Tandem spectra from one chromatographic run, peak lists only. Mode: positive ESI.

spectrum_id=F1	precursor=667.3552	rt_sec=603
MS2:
226.9504 | 45.6
407.2029 | 35.4
430.9084 | 34.1
469.2281 | 30.5
479.2419 | 73.4
492.2170 | 52.2
501.2268 | 25.7
521.2855 | 42.9
533.2419 | 31.4
537.2505 | 29.2
547.2664 | 27.9
551.2610 | 44.7
565.2779 | 67.2
566.2924 | 50.9
567.2828 | 35.8
576.2855 | 48.2
579.2988 | 55.7
580.3002 | 100.0
581.2978 | 29.6
582.3232 | 31.4
593.2781 | 27.9
607.2957 | 26.5
621.4098 | 29.2
635.2901 | 27.4
636.2916 | 37.2
664.4260 | 93.3
665.3365 | 24.8
665.4276 | 70.8

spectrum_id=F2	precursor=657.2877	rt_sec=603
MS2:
177.0919 | 34.9
252.9029 | 28.6
366.9183 | 27.1
504.2523 | 34.4
511.2293 | 30.2
519.1901 | 77.1
519.3350 | 28.6
531.1758 | 27.6
549.1976 | 52.1
550.2560 | 31.8
555.2198 | 39.6
560.2373 | 26.0
567.2119 | 36.4
568.1978 | 36.4
570.2001 | 35.9
576.1907 | 42.2
584.2086 | 31.2
585.2164 | 45.8
587.2029 | 32.3
593.2098 | 29.2
594.1765 | 36.4
595.1964 | 35.4
612.2010 | 34.9
639.2360 | 100.0
641.2294 | 37.5
654.2927 | 38.0
654.7836 | 32.3
655.3127 | 31.8

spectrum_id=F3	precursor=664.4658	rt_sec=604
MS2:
95.0834 | 13.3
158.9587 | 18.6
226.9565 | 19.8
352.1713 | 13.0
448.2678 | 21.0
456.8559 | 12.3
466.2553 | 14.2
479.2556 | 14.5
520.2334 | 12.5
521.2884 | 20.7
548.2828 | 21.0
551.2655 | 14.2
565.2808 | 36.1
566.2838 | 14.5
575.2664 | 18.1
576.2734 | 16.4
577.2825 | 18.1
580.3018 | 100.0
580.3721 | 13.0
581.2997 | 16.9
593.2672 | 15.2
599.4235 | 12.3
607.2939 | 25.0
608.3111 | 14.5
635.2901 | 42.2
636.2980 | 18.3
661.4461 | 17.1
662.4295 | 19.8

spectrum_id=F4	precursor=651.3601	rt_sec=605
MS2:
226.9520 | 64.9
244.1837 | 29.8
407.2216 | 38.3
457.2982 | 35.6
473.2346 | 31.9
474.2464 | 29.3
477.2143 | 28.7
499.2103 | 62.8
503.2377 | 30.9
522.2961 | 32.4
549.2751 | 57.4
550.4890 | 31.4
559.2711 | 100.0
560.2808 | 65.9
561.2874 | 35.6
562.2971 | 54.8
583.2666 | 27.7
587.2565 | 31.4
588.2644 | 40.9
605.2851 | 33.0
606.2759 | 59.6
633.2973 | 39.9
634.3141 | 39.9
648.4477 | 57.4
648.4823 | 29.8
649.1617 | 48.4
649.4260 | 40.9
649.4642 | 59.1

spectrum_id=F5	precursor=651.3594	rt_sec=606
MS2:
252.8647 | 6.7
472.2321 | 6.7
473.2351 | 18.8
477.2324 | 7.9
478.2410 | 10.5
480.2498 | 7.8
485.2285 | 8.7
487.2418 | 7.1
489.2322 | 6.9
500.2168 | 10.7
503.2440 | 14.5
504.2479 | 7.6
513.2296 | 10.9
531.2343 | 8.5
549.2874 | 10.5
550.2896 | 8.7
559.2704 | 100.0
559.3779 | 8.2
560.2708 | 41.2
577.2626 | 8.3
578.3033 | 10.9
579.2620 | 13.3
580.2735 | 9.0
587.2682 | 27.0
588.2696 | 6.9
633.3051 | 39.8
634.3051 | 11.6
649.4543 | 10.2

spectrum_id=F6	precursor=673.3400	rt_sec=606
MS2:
129.9887 | 40.7
143.1443 | 58.4
157.1009 | 41.6
201.1202 | 39.0
252.8735 | 38.1
306.1996 | 43.4
312.2998 | 40.7
332.8214 | 38.1
335.2002 | 38.1
372.6626 | 42.5
417.2235 | 48.7
500.2258 | 53.1
525.2153 | 40.7
537.2191 | 63.7
549.2382 | 39.0
565.2157 | 46.9
583.2645 | 39.8
599.2635 | 69.9
600.2711 | 100.0
601.2805 | 95.6
627.2584 | 40.7
627.3590 | 46.9
634.3002 | 46.9
635.9203 | 43.4
655.2822 | 39.8
669.9700 | 43.4
670.4142 | 55.8
671.3175 | 39.8

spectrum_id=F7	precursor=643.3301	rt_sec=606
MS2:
158.9573 | 52.7
201.1004 | 62.1
219.2121 | 58.1
245.1019 | 58.1
250.1535 | 72.9
256.1158 | 63.5
270.2105 | 68.9
294.9414 | 71.6
350.8763 | 56.7
354.0110 | 55.4
357.1296 | 51.3
358.1496 | 62.1
452.1799 | 75.6
466.5329 | 66.2
492.8628 | 54.0
505.3386 | 54.0
507.1208 | 52.7
511.1850 | 55.4
517.2369 | 52.7
531.8160 | 55.4
554.1231 | 55.4
587.3929 | 59.4
611.4036 | 58.1
625.5190 | 70.2
640.9535 | 94.6
641.2211 | 58.1
641.2715 | 63.5
641.4560 | 100.0

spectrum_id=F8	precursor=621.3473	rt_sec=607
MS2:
226.9460 | 8.6
405.2627 | 6.2
431.1808 | 9.9
431.2784 | 11.4
434.2152 | 8.0
447.2107 | 12.7
448.2240 | 8.7
459.2215 | 9.3
459.2504 | 14.5
460.2283 | 13.4
461.2316 | 20.5
462.2403 | 12.4
473.2321 | 11.5
504.2444 | 7.6
505.2308 | 6.3
519.2225 | 11.5
519.2348 | 6.7
519.2522 | 11.3
520.2435 | 7.4
533.2529 | 6.2
547.2668 | 100.0
548.2708 | 56.2
548.3517 | 7.2
549.2809 | 46.0
550.2903 | 19.5
564.2882 | 8.2
606.2858 | 7.1
619.4326 | 7.5

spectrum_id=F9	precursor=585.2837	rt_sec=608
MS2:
133.0653 | 13.5
133.0860 | 13.5
260.1380 | 16.0
310.8837 | 13.5
329.1496 | 15.0
335.3091 | 12.5
360.3861 | 13.2
439.1222 | 14.7
454.7815 | 12.8
484.1865 | 24.4
486.2526 | 13.5
494.2195 | 14.4
498.2010 | 17.9
500.2106 | 15.7
505.2888 | 13.2
507.4743 | 13.2
514.8763 | 13.2
518.2416 | 13.8
535.2512 | 14.7
535.5781 | 13.5
548.8411 | 13.8
554.3754 | 20.1
572.2251 | 15.4
581.6279 | 21.0
582.2980 | 15.0
582.4058 | 100.0
582.8989 | 62.7
583.4000 | 59.2

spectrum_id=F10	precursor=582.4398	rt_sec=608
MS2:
106.9540 | 63.4
149.0592 | 67.1
158.9621 | 53.7
172.1144 | 72.0
184.8934 | 64.6
218.1171 | 72.0
239.0850 | 50.0
266.1071 | 52.4
270.2985 | 65.9
275.0968 | 62.2
298.7025 | 52.4
306.8892 | 81.7
309.1526 | 57.3
315.2396 | 51.2
331.2653 | 50.0
444.3461 | 58.5
446.0763 | 51.2
446.7995 | 48.8
446.9047 | 52.4
447.9108 | 100.0
469.2962 | 54.9
473.4269 | 50.0
484.1671 | 54.9
535.2557 | 50.0
543.3717 | 51.2
553.3824 | 50.0
579.4317 | 54.9
580.3615 | 79.3

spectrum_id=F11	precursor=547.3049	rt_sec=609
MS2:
413.2670 | 52.1
447.1865 | 36.9
460.2739 | 30.1
461.1943 | 93.6
462.2125 | 31.4
473.1916 | 57.6
474.1970 | 57.2
475.2174 | 61.9
476.2134 | 87.7
476.2512 | 99.6
487.2404 | 73.3
488.2164 | 36.9
488.2443 | 45.3
488.2914 | 33.1
488.3222 | 30.9
489.2222 | 58.9
489.2605 | 64.4
490.2387 | 34.3
492.2490 | 49.1
504.2513 | 46.6
506.2483 | 32.2
515.2420 | 32.6
516.2514 | 53.4
517.2558 | 100.0
519.2737 | 68.7
520.2840 | 39.8
532.2496 | 37.3
545.3690 | 32.2

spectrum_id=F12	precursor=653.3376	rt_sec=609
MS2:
137.1297 | 6.8
158.9699 | 6.5
173.1282 | 7.8
301.1913 | 6.5
459.2023 | 7.6
465.2287 | 35.5
466.2366 | 10.0
480.2450 | 10.5
491.2044 | 9.9
492.2144 | 8.5
493.2143 | 8.1
503.2428 | 17.6
535.2707 | 28.7
545.2538 | 10.0
559.2678 | 14.2
560.2713 | 16.1
561.2675 | 13.0
562.2632 | 8.0
579.2601 | 100.0
580.2611 | 41.5
581.2635 | 8.5
585.2455 | 16.9
586.2460 | 13.6
587.2646 | 13.6
593.2751 | 15.9
633.3113 | 9.8
635.3052 | 7.8
651.3178 | 32.2

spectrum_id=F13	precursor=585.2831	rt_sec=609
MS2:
131.0892 | 11.3
172.1084 | 10.2
174.9398 | 10.2
203.1773 | 11.5
219.2121 | 9.2
242.9287 | 12.5
287.2606 | 9.7
299.1879 | 10.0
379.9281 | 10.2
397.2044 | 13.5
423.2287 | 19.3
446.9303 | 11.3
462.2439 | 10.0
484.1770 | 15.8
497.2553 | 10.8
498.1877 | 11.5
538.1932 | 10.0
543.3907 | 10.0
548.3615 | 10.5
558.8976 | 11.3
566.8063 | 13.0
582.2878 | 9.7
582.3998 | 100.0
582.9072 | 48.3
583.1304 | 13.5
583.1797 | 10.0
583.3208 | 15.0
583.4009 | 72.5

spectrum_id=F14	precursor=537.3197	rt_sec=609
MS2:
133.1021 | 8.4
210.1149 | 10.2
223.1278 | 8.4
252.1625 | 8.3
262.8512 | 7.7
283.1467 | 8.8
297.7953 | 8.3
313.2747 | 8.8
316.1380 | 10.0
370.1770 | 8.6
407.2097 | 8.1
420.2043 | 8.6
421.2026 | 20.4
422.2517 | 11.8
435.2177 | 24.3
436.2261 | 17.1
449.2348 | 19.7
451.2474 | 23.6
460.2307 | 10.6
479.2441 | 13.7
495.3003 | 100.0
496.3015 | 41.4
498.3121 | 8.1
507.2982 | 12.9
508.2720 | 17.3
509.2885 | 20.4
510.2961 | 15.0
535.2677 | 29.0

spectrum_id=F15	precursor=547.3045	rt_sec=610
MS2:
413.2658 | 70.9
444.2334 | 67.2
447.2121 | 52.2
459.2145 | 56.0
459.2505 | 50.7
460.2609 | 86.5
461.2292 | 53.0
473.2024 | 100.0
474.2155 | 54.5
475.2061 | 91.7
476.2141 | 50.7
487.2234 | 52.2
487.2530 | 88.1
488.2195 | 77.6
489.2196 | 47.7
489.2375 | 53.7
491.2438 | 51.5
503.1979 | 59.7
504.2525 | 82.8
505.2534 | 56.0
516.2518 | 73.8
517.2462 | 50.7
518.2629 | 51.5
519.2773 | 70.2
521.2292 | 55.2
521.2881 | 47.0
522.2902 | 54.5
545.4155 | 74.6

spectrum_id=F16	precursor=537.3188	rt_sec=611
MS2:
141.0636 | 5.7
239.1622 | 7.3
278.1324 | 5.8
311.2210 | 5.9
318.7802 | 5.9
405.2091 | 5.9
421.1985 | 7.8
421.2399 | 7.6
422.2404 | 9.1
435.2151 | 15.1
436.2263 | 10.8
438.2510 | 10.5
449.2289 | 6.8
450.2492 | 20.2
477.2702 | 7.8
480.2418 | 9.0
495.3013 | 100.0
496.2947 | 35.3
497.3016 | 7.1
506.2381 | 7.0
508.2682 | 7.5
509.2887 | 10.9
510.2989 | 7.8
511.2946 | 9.1
519.5796 | 6.2
520.2516 | 8.0
533.8355 | 5.8
535.2629 | 23.1

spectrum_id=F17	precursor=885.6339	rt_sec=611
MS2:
188.1034 | 3.5
226.9502 | 7.5
269.8442 | 3.4
273.1465 | 3.4
301.1389 | 5.2
302.1697 | 3.9
308.1460 | 3.4
362.9503 | 3.7
410.4678 | 4.6
413.2664 | 46.6
414.2744 | 8.8
491.3279 | 4.7
494.5663 | 93.7
495.2989 | 100.0
495.5670 | 33.8
496.3025 | 39.1
496.5769 | 13.1
497.3109 | 7.0
498.3167 | 4.9
501.3290 | 3.6
503.2483 | 3.7
535.2755 | 8.0
609.2674 | 5.0
643.3546 | 3.6
782.9005 | 4.0
881.5917 | 3.7
883.4714 | 3.7
883.5647 | 4.5

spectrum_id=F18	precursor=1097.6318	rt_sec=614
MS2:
547.2686 | 5.5
548.2761 | 10.7
549.2852 | 100.0
550.2878 | 41.3
551.2892 | 8.4
552.2970 | 3.6

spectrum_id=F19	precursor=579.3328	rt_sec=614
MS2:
139.0002 | 39.1
166.0860 | 37.7
187.0100 | 38.4
198.9550 | 36.2
214.1609 | 39.1
216.1373 | 37.7
245.0763 | 35.5
272.1992 | 44.2
313.0415 | 34.8
330.2332 | 37.0
338.3422 | 52.1
361.2349 | 43.5
449.2282 | 56.5
460.2160 | 43.5
461.2245 | 50.7
462.2219 | 42.0
463.2318 | 46.4
474.2407 | 39.1
507.2518 | 35.5
519.2674 | 46.4
532.2404 | 51.4
547.2736 | 94.2
548.2669 | 100.0
549.2681 | 52.1
551.2885 | 38.4
576.3109 | 46.4
576.3671 | 91.3
577.3786 | 76.1

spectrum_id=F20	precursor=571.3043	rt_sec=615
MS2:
103.0752 | 34.6
125.9744 | 30.8
216.1379 | 30.1
231.1875 | 30.8
286.3137 | 28.6
295.0714 | 30.1
296.2932 | 32.3
311.2422 | 29.3
360.3299 | 54.1
363.9279 | 28.6
376.2945 | 38.4
453.1750 | 30.8
456.1711 | 29.3
462.2271 | 33.8
469.2034 | 31.6
480.7917 | 41.4
496.5724 | 29.3
502.1985 | 35.3
502.5033 | 33.1
505.4372 | 30.1
539.2116 | 28.6
540.1669 | 35.3
546.4247 | 32.3
549.3129 | 33.8
568.4663 | 29.3
568.6229 | 35.3
569.2321 | 100.0
569.3141 | 39.1

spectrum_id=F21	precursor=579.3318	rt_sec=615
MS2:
97.0653 | 56.4
98.8717 | 55.3
158.9599 | 57.6
220.9364 | 56.4
222.1243 | 58.8
262.1581 | 57.6
272.7026 | 65.9
277.1112 | 55.3
285.1363 | 58.8
338.3376 | 54.1
405.2012 | 51.8
420.2382 | 80.0
442.8587 | 67.1
445.8793 | 58.8
448.2056 | 52.9
449.2240 | 56.4
461.2307 | 69.4
463.1775 | 98.8
503.2382 | 89.4
514.6918 | 52.9
530.4603 | 51.8
535.2654 | 100.0
547.2659 | 76.4
551.2808 | 56.4
576.3736 | 77.6
576.4211 | 75.3
576.8867 | 52.9
577.4363 | 95.2

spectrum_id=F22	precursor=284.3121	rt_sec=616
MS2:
88.9353 | 64.4
104.9938 | 72.9
123.1229 | 62.7
125.0939 | 61.0
142.1107 | 64.4
160.0813 | 100.0
183.9994 | 61.0
189.1454 | 69.5
192.8696 | 66.1
215.0280 | 78.0
220.0002 | 88.1
233.2291 | 78.0
243.8858 | 72.9
244.7351 | 64.4
247.1696 | 66.1
247.2259 | 84.8
248.7460 | 84.8
249.1825 | 76.3
251.1940 | 64.4
251.2382 | 76.3
252.1538 | 81.4
258.0855 | 81.4
266.2887 | 71.2
267.2846 | 61.0
268.1411 | 67.8
268.2975 | 72.9
280.8716 | 66.1
282.2809 | 61.0

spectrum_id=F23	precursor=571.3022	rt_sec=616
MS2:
123.1207 | 10.6
184.8833 | 8.9
235.1319 | 9.9
311.2219 | 11.9
360.3271 | 10.6
384.1734 | 9.1
399.0204 | 9.3
430.1737 | 10.4
433.2254 | 12.7
462.2368 | 15.3
469.3368 | 9.9
471.1840 | 11.2
481.1712 | 10.4
481.2009 | 9.3
482.1894 | 10.4
483.1829 | 10.4
484.1743 | 9.1
504.2802 | 9.5
505.2665 | 13.8
507.1087 | 9.5
529.3987 | 8.9
535.2625 | 12.7
537.2442 | 9.5
541.2377 | 20.7
543.2360 | 12.7
555.2214 | 11.4
569.2313 | 100.0
569.3116 | 30.2

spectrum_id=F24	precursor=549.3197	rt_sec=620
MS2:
210.1173 | 32.9
215.0298 | 40.7
298.3547 | 38.6
320.8612 | 33.6
340.1658 | 38.6
435.2532 | 92.8
435.4794 | 34.3
436.2569 | 38.6
436.3105 | 35.7
447.2169 | 73.6
448.2283 | 53.6
449.2970 | 36.4
461.2323 | 55.7
462.2213 | 34.3
463.3946 | 37.9
475.2392 | 42.1
481.9551 | 38.6
503.0314 | 34.3
514.8032 | 35.7
519.3378 | 35.7
520.2482 | 44.3
521.2917 | 62.9
522.2900 | 37.9
523.3003 | 45.0
546.3676 | 40.7
546.4114 | 74.3
547.3860 | 100.0
547.5155 | 45.0

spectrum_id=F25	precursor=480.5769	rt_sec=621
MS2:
147.1173 | 25.9
153.0509 | 29.6
184.0309 | 29.0
186.0396 | 25.3
210.7524 | 22.8
212.0285 | 26.6
216.9514 | 22.2
228.2278 | 42.0
242.2849 | 34.0
242.9189 | 24.1
256.2639 | 100.0
256.3031 | 46.9
257.2694 | 29.6
264.9294 | 40.1
270.3210 | 29.6
276.9778 | 35.2
284.3429 | 24.1
299.1941 | 30.3
371.1341 | 26.6
397.1400 | 22.2
413.2722 | 38.9
428.2088 | 34.0
441.2798 | 29.6
441.3258 | 30.3
456.4036 | 25.3
478.3322 | 23.5
478.4096 | 23.5
478.5150 | 27.2

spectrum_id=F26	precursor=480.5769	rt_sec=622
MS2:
140.0673 | 41.6
157.0978 | 32.8
203.2163 | 47.8
209.2323 | 39.8
223.1151 | 44.2
228.2286 | 67.3
242.9155 | 41.6
243.0457 | 31.8
256.2648 | 100.0
260.0506 | 38.9
266.1355 | 33.6
298.3234 | 36.3
312.3197 | 34.5
342.0547 | 31.8
368.3705 | 38.9
371.4174 | 33.6
378.1986 | 38.0
395.2776 | 35.4
413.1908 | 38.0
413.2718 | 39.8
426.1803 | 33.6
439.2790 | 34.5
441.2249 | 38.0
456.8581 | 38.0
465.3969 | 33.6
465.7404 | 45.1
477.3136 | 38.0
478.5209 | 41.6

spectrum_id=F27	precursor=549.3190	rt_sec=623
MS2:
158.9655 | 34.1
167.0955 | 42.9
218.2726 | 35.5
226.9557 | 34.1
232.7905 | 33.3
239.0601 | 31.1
255.2941 | 31.8
270.0961 | 35.5
298.3465 | 31.1
300.2623 | 36.3
436.2548 | 51.8
447.2136 | 51.8
448.2405 | 31.8
449.2314 | 41.5
461.2266 | 71.1
462.2365 | 48.1
484.2966 | 34.1
520.2476 | 51.8
521.2464 | 31.8
521.2932 | 34.1
522.2940 | 73.3
533.3597 | 35.5
534.5784 | 33.3
541.2437 | 43.7
546.3375 | 34.8
546.4299 | 40.7
547.2651 | 74.8
547.3596 | 100.0

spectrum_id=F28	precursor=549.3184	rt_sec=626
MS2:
125.0599 | 41.2
169.0953 | 38.9
228.1948 | 38.1
254.2834 | 37.3
305.1435 | 46.0
321.8746 | 41.2
368.3177 | 38.1
387.8196 | 35.7
403.1876 | 38.9
405.4486 | 35.7
406.2184 | 41.2
426.2139 | 35.7
433.2096 | 57.9
433.2382 | 59.5
434.2618 | 65.0
450.2595 | 37.3
461.2454 | 50.0
462.2256 | 57.9
479.3471 | 37.3
520.2410 | 50.0
521.2451 | 50.8
521.2829 | 84.1
522.2964 | 46.0
546.3669 | 37.3
546.4183 | 55.5
546.4653 | 44.4
547.2635 | 100.0
547.4194 | 43.6

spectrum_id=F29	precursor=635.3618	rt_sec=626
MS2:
133.0996 | 15.9
147.0781 | 19.6
158.9607 | 37.1
226.9525 | 89.7
246.1182 | 15.3
249.1561 | 14.3
276.9382 | 14.0
362.9312 | 100.0
430.9141 | 51.4
432.9268 | 15.3
460.2384 | 19.3
462.2335 | 24.9
466.5275 | 13.7
488.2451 | 13.7
498.8988 | 16.5
517.2379 | 18.1
520.2410 | 25.2
534.2626 | 16.5
535.2595 | 19.9
545.2614 | 19.9
546.2661 | 14.3
549.1903 | 14.0
559.2703 | 29.0
561.2856 | 99.6
563.3028 | 42.7
608.3031 | 23.4
633.4092 | 46.7
633.4516 | 19.3

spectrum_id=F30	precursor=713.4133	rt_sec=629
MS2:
226.9530 | 16.8
235.1291 | 20.3
237.0924 | 11.5
255.1645 | 11.2
270.1648 | 11.2
305.2046 | 12.2
306.8932 | 11.2
357.2087 | 12.0
376.1170 | 12.9
376.3293 | 12.0
442.8694 | 15.8
449.1887 | 11.2
450.8691 | 12.7
529.3334 | 13.4
534.2529 | 16.0
535.2684 | 100.0
536.2703 | 38.0
644.4879 | 13.6
645.4866 | 13.4
657.7559 | 12.9
666.4991 | 13.4
667.4682 | 20.6
677.4555 | 12.4
685.3848 | 26.3
710.5203 | 12.2
711.2965 | 12.9
711.3747 | 19.1
711.4470 | 15.5

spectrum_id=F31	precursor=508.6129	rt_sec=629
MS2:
160.9660 | 39.3
166.0865 | 53.9
177.1105 | 43.8
199.1719 | 60.7
226.9474 | 100.0
240.1514 | 45.0
242.9258 | 40.5
254.1450 | 60.7
268.3034 | 52.8
306.8953 | 52.8
307.1408 | 45.0
315.1624 | 46.1
329.8401 | 39.3
345.0590 | 71.9
360.3225 | 45.0
371.1621 | 52.8
374.8906 | 46.1
381.1941 | 42.7
399.1984 | 79.8
408.4649 | 58.4
417.8011 | 41.6
426.8275 | 41.6
444.1497 | 45.0
464.1718 | 45.0
466.9502 | 46.1
506.2520 | 49.5
506.4813 | 62.9
506.5611 | 79.8

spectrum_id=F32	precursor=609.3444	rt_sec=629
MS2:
158.9651 | 23.1
163.1474 | 24.2
226.9510 | 33.0
228.0993 | 29.1
231.2057 | 24.2
288.9195 | 22.5
335.1749 | 30.2
371.1621 | 24.2
383.1628 | 23.1
400.2528 | 32.4
406.9579 | 23.1
475.2366 | 33.5
476.2186 | 55.5
494.5522 | 22.5
533.2464 | 23.1
540.8657 | 26.4
548.2640 | 22.5
549.2902 | 26.4
555.5438 | 22.5
573.3406 | 28.0
577.2865 | 100.0
578.2673 | 40.7
581.3093 | 31.3
596.2388 | 23.6
603.9222 | 29.1
606.3097 | 27.5
606.4584 | 30.2
607.4316 | 33.5

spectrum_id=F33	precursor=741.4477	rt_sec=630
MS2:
200.9566 | 10.2
210.1352 | 10.2
226.9476 | 14.5
233.1071 | 8.4
252.8807 | 8.6
294.9369 | 12.4
306.8828 | 8.4
312.2929 | 9.6
314.2585 | 11.2
407.1742 | 10.6
435.2732 | 9.0
451.2833 | 11.4
461.2463 | 15.5
463.2761 | 9.0
463.3061 | 8.6
473.3411 | 9.6
494.5587 | 9.0
516.2690 | 8.6
517.1059 | 8.6
534.2630 | 21.5
535.2706 | 100.0
536.2686 | 45.0
537.2836 | 22.7
555.2717 | 11.4
608.7886 | 9.4
632.8077 | 9.8
698.3553 | 10.4
738.7743 | 8.8

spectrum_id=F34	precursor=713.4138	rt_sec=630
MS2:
158.9550 | 12.3
184.8858 | 13.3
223.1610 | 13.6
226.9525 | 12.5
243.9446 | 13.3
262.8937 | 11.5
272.1774 | 12.0
305.1632 | 13.1
416.3168 | 13.9
433.2208 | 11.7
443.8860 | 13.1
448.2491 | 12.3
503.8730 | 14.7
507.2679 | 14.1
510.8663 | 15.2
534.2615 | 14.1
535.2689 | 97.1
536.2773 | 100.0
537.2854 | 19.2
555.7649 | 13.6
562.2868 | 11.7
573.1506 | 11.5
644.4744 | 14.1
663.4037 | 12.5
666.4856 | 16.0
668.5192 | 11.7
706.9447 | 15.2
711.4322 | 20.5

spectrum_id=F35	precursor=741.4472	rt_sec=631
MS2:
186.8802 | 8.8
194.9507 | 9.6
249.9745 | 9.6
319.1643 | 11.4
336.8096 | 9.2
352.8255 | 8.8
362.9343 | 8.8
407.1648 | 14.3
413.2214 | 9.0
448.2292 | 9.8
448.2702 | 9.8
462.2466 | 9.0
466.5164 | 9.2
488.8246 | 9.0
507.2807 | 13.7
534.2594 | 31.8
535.2693 | 100.0
535.3632 | 11.2
536.2735 | 45.7
537.2816 | 9.4
570.3905 | 9.0
616.9484 | 9.8
628.1310 | 9.0
723.3871 | 30.2
724.3913 | 18.8
724.4935 | 10.4
737.4882 | 23.1
739.4515 | 9.4

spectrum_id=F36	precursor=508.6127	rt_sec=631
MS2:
167.1683 | 61.2
169.1037 | 71.6
226.9528 | 73.2
256.2596 | 82.1
284.3374 | 64.2
306.8964 | 61.2
308.8946 | 74.6
324.0970 | 59.7
362.9267 | 56.7
371.1606 | 100.0
376.2294 | 55.3
415.3603 | 61.2
421.1987 | 67.2
429.3645 | 55.3
439.1297 | 59.7
439.1570 | 55.3
441.1480 | 52.2
442.3359 | 58.2
442.8664 | 47.8
444.3012 | 53.7
454.1464 | 73.2
467.1786 | 61.2
488.3275 | 68.7
491.4154 | 56.7
495.2081 | 62.7
505.3573 | 70.2

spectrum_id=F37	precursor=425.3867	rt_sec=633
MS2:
162.0864 | 85.4
186.8879 | 76.3
193.0901 | 90.9
215.0535 | 87.2
235.1318 | 78.2
261.2145 | 63.6
292.7680 | 100.0
310.8171 | 70.9
350.1010 | 69.1
379.2533 | 65.4
384.2261 | 70.9
385.1869 | 74.5
388.2396 | 96.4
407.1381 | 83.6
422.2874 | 65.4
423.3350 | 70.9

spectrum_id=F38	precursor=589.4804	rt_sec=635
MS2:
133.8380 | 26.8
184.8899 | 30.5
186.0826 | 59.2
189.0545 | 31.7
226.9536 | 28.1
229.1946 | 29.9
252.8780 | 48.8
254.1322 | 28.1
317.8993 | 29.9
337.1561 | 28.1
338.1618 | 34.1
346.7763 | 39.7
373.2352 | 31.7
377.2010 | 31.1
391.2102 | 43.3
460.2223 | 27.4
461.2317 | 56.7
462.2697 | 28.1
463.2993 | 29.3
487.3640 | 31.1
494.4059 | 27.4
547.2772 | 100.0
553.3643 | 27.4
554.3500 | 39.0
562.2528 | 29.3
564.2723 | 33.5
587.2980 | 32.3
587.4196 | 34.1

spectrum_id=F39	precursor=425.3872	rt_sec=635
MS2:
131.0050 | 93.8
152.1073 | 100.0
173.0838 | 79.2
184.8936 | 85.4
199.1409 | 83.3
218.0938 | 85.4
222.9139 | 93.8
227.9609 | 75.0
320.8727 | 77.1
341.1916 | 83.3
357.1323 | 81.2
357.1822 | 77.1
371.2654 | 83.3
385.1950 | 79.2
385.2614 | 81.2
393.8402 | 97.9
411.3497 | 87.5
423.2452 | 95.8
423.2944 | 79.2

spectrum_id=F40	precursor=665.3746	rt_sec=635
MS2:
158.9663 | 48.6
226.9539 | 86.9
241.1083 | 24.3
258.2702 | 23.0
294.9312 | 40.5
311.2967 | 54.9
430.9050 | 47.3
456.8428 | 24.8
463.3504 | 21.6
486.1986 | 23.4
495.2692 | 22.5
503.2408 | 44.1
514.2403 | 29.7
535.2725 | 40.1
536.2744 | 23.0
545.2528 | 100.0
546.2546 | 80.1
550.7550 | 22.5
559.2696 | 30.6
563.2650 | 37.8
564.2618 | 29.7
573.2477 | 74.3
574.2657 | 50.9
619.2994 | 31.5
632.4820 | 21.2
633.2911 | 23.4
662.4985 | 43.7
663.4605 | 29.7

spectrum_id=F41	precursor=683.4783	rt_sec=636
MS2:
158.9659 | 62.6
264.1306 | 28.7
273.1497 | 25.9
309.2614 | 36.2
311.1016 | 29.9
430.9094 | 39.1
499.2501 | 29.3
509.1936 | 32.8
538.2256 | 33.3
541.2191 | 70.7
547.4532 | 24.1
550.2460 | 29.3
555.2441 | 28.1
556.2435 | 100.0
557.2314 | 31.6
567.2283 | 41.4
570.8887 | 27.0
577.3741 | 24.7
612.2601 | 25.3
617.4813 | 25.3
641.2752 | 72.4
642.2736 | 48.3
643.2924 | 62.1
648.3314 | 27.0
654.8850 | 25.9
680.5256 | 36.8
681.4235 | 28.1
681.5400 | 32.2

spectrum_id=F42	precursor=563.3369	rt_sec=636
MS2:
158.9633 | 28.8
203.0778 | 17.6
223.0919 | 16.6
226.9530 | 48.0
294.9358 | 16.9
362.9206 | 68.2
421.2244 | 26.8
430.9156 | 41.1
433.2012 | 21.9
434.1727 | 17.2
434.2420 | 68.6
435.2553 | 57.3
436.2596 | 18.5
447.2190 | 100.0
461.2298 | 64.2
462.2360 | 31.5
502.1842 | 18.5
507.2823 | 40.1
517.2533 | 39.4
534.2579 | 25.5
535.2827 | 54.0
535.2900 | 81.1
536.2762 | 43.0
549.2980 | 18.2
560.3253 | 19.9
561.2223 | 21.2
561.2853 | 17.6
561.3946 | 42.1

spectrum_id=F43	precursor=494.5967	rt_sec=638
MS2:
97.1005 | 3.1
226.2134 | 3.8
226.9496 | 21.8
227.1381 | 3.4
240.2612 | 3.2
242.2798 | 4.4
270.2421 | 59.6
270.3150 | 7.1
271.2458 | 6.8
271.3270 | 3.4
273.2449 | 3.6
298.2760 | 4.1
362.9158 | 5.6
368.3831 | 3.1
379.2920 | 3.7
492.2736 | 3.9
492.4013 | 100.0
492.5484 | 7.0

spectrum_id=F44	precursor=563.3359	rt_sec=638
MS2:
216.9283 | 28.8
226.9546 | 94.3
270.2453 | 74.0
284.3031 | 32.2
294.9431 | 47.4
341.1839 | 27.1
362.9264 | 86.4
420.2271 | 33.3
430.9029 | 41.8
433.2076 | 58.7
434.2462 | 79.1
435.2500 | 87.0
437.2679 | 27.7
447.2305 | 96.6
448.2299 | 33.9
461.2275 | 46.9
489.2739 | 30.5
492.3936 | 41.8
507.1293 | 27.7
517.2493 | 39.0
532.3544 | 31.6
534.2586 | 28.8
535.2762 | 88.7
535.2942 | 100.0
536.3079 | 89.3
560.1307 | 28.2
561.3887 | 48.0
561.4888 | 27.1

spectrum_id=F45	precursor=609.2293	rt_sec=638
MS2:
137.1343 | 49.1
173.1569 | 42.7
198.9835 | 39.1
200.8604 | 37.3
277.1671 | 37.3
296.2346 | 39.1
306.8934 | 40.0
322.1643 | 53.6
401.9263 | 56.4
404.9056 | 40.9
464.5400 | 40.9
469.7707 | 40.0
472.8297 | 48.2
485.3841 | 41.8
494.1524 | 100.0
495.1576 | 62.8
496.1498 | 85.5
524.1711 | 40.0
572.3728 | 39.1
577.3450 | 38.2
578.2970 | 39.1
580.1411 | 58.2
590.4617 | 48.2
595.5577 | 50.9
603.9654 | 53.6
606.3814 | 38.2
607.4402 | 94.6
607.6932 | 53.6

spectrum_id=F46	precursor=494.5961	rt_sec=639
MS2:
158.9658 | 4.3
226.9512 | 10.1
242.2792 | 4.3
270.2414 | 37.9
270.3154 | 4.3
271.2461 | 6.1
430.9153 | 3.6
492.4015 | 100.0
492.5506 | 4.7

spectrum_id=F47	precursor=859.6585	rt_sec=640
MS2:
158.9590 | 7.0
171.0081 | 6.4
218.9224 | 6.3
226.9496 | 6.0
244.9146 | 6.0
246.9276 | 6.6
269.9680 | 6.6
315.1599 | 9.8
316.1659 | 5.9
336.9210 | 6.1
362.9217 | 6.1
372.8502 | 5.9
391.2213 | 7.1
438.5033 | 6.8
440.9207 | 6.4
441.2962 | 100.0
442.2982 | 26.7
442.3528 | 12.3
443.2915 | 8.5
448.7913 | 6.3
482.3253 | 7.3
494.5657 | 6.6
517.2360 | 6.1
522.5928 | 10.6
523.5441 | 6.1
552.2824 | 6.0
604.4198 | 6.0
723.1096 | 7.3

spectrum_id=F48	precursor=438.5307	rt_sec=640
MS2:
193.1895 | 53.6
197.8059 | 60.8
200.0881 | 58.0
212.7567 | 59.4
242.2929 | 56.5
288.9289 | 50.7
301.1840 | 68.1
305.0439 | 72.4
315.1617 | 50.7
323.1256 | 69.6
355.1946 | 53.6
366.9822 | 52.2
371.1597 | 91.3
381.3254 | 59.4
436.3067 | 55.1
436.4065 | 59.4
436.4771 | 100.0

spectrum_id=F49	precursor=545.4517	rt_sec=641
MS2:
100.1041 | 38.2
142.0567 | 35.5
158.9643 | 35.5
213.1194 | 44.6
226.9558 | 66.4
232.1379 | 36.4
252.8829 | 52.8
282.1288 | 38.2
283.2196 | 48.2
293.1322 | 42.7
308.2324 | 50.0
308.8896 | 48.2
320.1484 | 72.7
333.1668 | 75.5
348.1998 | 42.7
419.2855 | 100.0
420.2883 | 54.6
421.2932 | 38.2
433.8859 | 44.6
435.2591 | 39.1
447.2099 | 43.7
448.2596 | 35.5
474.2144 | 36.4
479.1027 | 38.2
489.2536 | 39.1
514.2928 | 40.0
521.3057 | 47.3
543.3801 | 36.4

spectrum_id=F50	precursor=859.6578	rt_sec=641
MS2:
143.0843 | 3.8
158.9668 | 3.7
217.9198 | 4.4
224.1689 | 4.4
226.9457 | 11.8
236.0905 | 3.7
252.8721 | 5.1
273.7018 | 4.0
315.1488 | 6.1
320.8587 | 4.0
326.2775 | 4.6
362.9152 | 3.7
395.1830 | 4.5
413.3327 | 3.7
438.4982 | 8.4
439.1417 | 4.0
441.2955 | 100.0
442.2996 | 34.4
443.3031 | 8.3
447.9057 | 5.0
456.8356 | 3.7
509.3760 | 4.2
510.8459 | 5.0
592.8082 | 4.0
855.4904 | 4.3
857.4905 | 5.4
857.6834 | 4.2
859.6490 | 3.7

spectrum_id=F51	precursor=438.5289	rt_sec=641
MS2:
149.0225 | 82.3
181.1452 | 58.8
189.0129 | 61.8
214.2511 | 80.9
226.9490 | 38.2
240.1535 | 54.4
242.2802 | 55.9
254.8680 | 54.4
254.8966 | 100.0
262.8441 | 54.4
288.1713 | 53.0
302.1757 | 75.0
315.1597 | 69.1
341.1721 | 76.5
349.9028 | 69.1
371.1486 | 42.7
371.1596 | 35.3
395.2146 | 60.3
398.2591 | 54.4
411.1830 | 57.3
422.4377 | 53.0
434.0351 | 75.0
435.2965 | 61.8
436.3007 | 60.3
436.4890 | 60.3

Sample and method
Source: Cyanobacteria
Instrument: maXis
Preparation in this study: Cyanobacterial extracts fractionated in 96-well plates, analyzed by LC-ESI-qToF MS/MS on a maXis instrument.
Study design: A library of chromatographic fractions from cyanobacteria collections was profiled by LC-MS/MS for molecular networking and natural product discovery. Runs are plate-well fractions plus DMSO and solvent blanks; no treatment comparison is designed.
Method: LC-ESI-qToF MS/MS, maXis
Title: Cyanobacteria
